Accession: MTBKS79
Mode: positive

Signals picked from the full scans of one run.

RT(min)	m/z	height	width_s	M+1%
12.80	224.185	1.2e4	22	-
12.84	323.069	5.3e4	7	-
12.84	645.131	2.7e4	7	-
12.88	391.284	1.1e4	16	-
12.91	324.207	1.1e4	21	-
12.91	188.019	1.1e4	17	-
12.91	274.006	9.7e3	15	-
12.94	266.232	2.8e4	22	-
12.94	796.271	1.7e4	6	-
12.94	342.139	1.5e4	13	-
12.98	381.035	1.7e4	46	-
12.98	268.061	1.6e4	19	-
12.98	198.185	9.7e3	16	-
13.09	540.946	3.2e4	42	-
13.09	391.083	1.8e4	8	-
13.13	274.006	1.0e4	15	-
13.16	551.351	1.8e4	40	67
13.19	470.357	2.5e4	42	-
13.19	391.284	1.1e4	26	-
13.23	268.061	1.4e4	30	-
13.28	519.181	2.6e4	11	-
13.28	541.281	1.3e4	30	-
13.28	173.128	1.2e4	26	-
13.31	469.353	5.6e4	113	-
13.34	224.185	9.9e3	24	-
13.37	236.184	3.1e4	13	-
13.37	381.035	1.6e4	11	-
13.41	470.356	2.2e4	9	-
13.41	810.938	1.1e4	113	-
13.44	610.273	1.2e4	44	-
13.49	540.946	3.5e4	111	-
13.49	198.185	1.1e4	26	-
13.52	551.351	2.6e4	75	-
13.56	508.148	3.2e4	17	33
13.56	489.160	2.5e4	24	-
13.56	471.149	1.8e4	8	-
13.56	506.187	1.8e4	8	-
13.56	326.142	1.6e4	18	-
13.56	320.132	1.0e4	26	-
13.59	381.035	1.8e4	17	-
13.59	541.280	9.7e3	20	-
13.62	249.206	1.8e4	36	-
13.62	551.853	1.5e4	68	-
13.62	268.061	1.4e4	38	-
13.62	274.006	1.2e4	9	-
13.62	308.000	9.0e3	51	-
13.66	1140.655	9.5e3	25	-
13.71	236.184	3.9e4	59	-
13.71	224.185	1.3e4	9	-
13.71	188.019	1.1e4	49	-
13.74	470.357	2.5e4	33	-
13.74	360.132	2.2e4	15	-
13.74	612.289	9.2e3	15	-
13.74	162.569	9.0e3	11	-
13.77	325.132	5.4e4	8	-
13.77	644.266	3.3e4	8	-
13.77	162.570	8.7e3	8	-
13.80	320.134	2.5e4	22	-
13.80	337.160	2.0e4	15	-
13.83	391.284	1.2e4	62	-
13.83	668.239	1.1e4	38	-
13.83	819.414	8.8e3	22	-
13.87	1124.680	2.3e4	84	-
13.87	294.263	1.2e4	15	-
13.87	365.192	8.6e3	17	-
13.90	328.159	3.0e4	16	-
13.90	189.015	1.1e4	56	-
13.95	508.148	2.5e4	11	-
13.95	328.088	2.5e4	13	-
13.98	540.612	5.1e4	131	-
13.98	381.035	2.1e4	24	-
13.98	519.170	1.2e4	24	-
13.98	1148.760	9.7e3	28	-
13.98	308.000	9.2e3	11	-
14.02	249.206	1.6e4	22	-
14.02	224.185	1.5e4	21	-
14.02	309.997	1.3e4	63	-
14.05	1146.752	2.7e4	103	-
14.05	382.029	1.6e4	104	-
14.08	412.196	3.0e4	9	-
14.08	470.357	2.0e4	23	-
14.08	324.207	9.6e3	32	-
14.11	236.184	3.9e4	28	-
14.11	310.077	1.9e4	24	-
14.11	541.281	1.3e4	27	-
14.16	267.097	3.6e4	9	-
14.16	442.098	2.2e4	22	-
14.16	226.071	2.2e4	11	-
14.16	224.185	1.4e4	36	-
14.19	337.160	1.6e4	9	-
14.23	320.133	3.7e4	8	-
14.23	266.232	3.5e4	101	16
14.23	1118.645	1.2e4	121	-
14.26	249.206	1.5e4	20	-
14.29	294.263	1.0e4	9	-
14.32	320.134	3.7e4	12	-
14.32	541.281	1.6e4	18	-
14.32	308.000	1.2e4	55	-
14.36	522.181	2.9e4	10	-
14.36	413.199	1.5e4	11	-
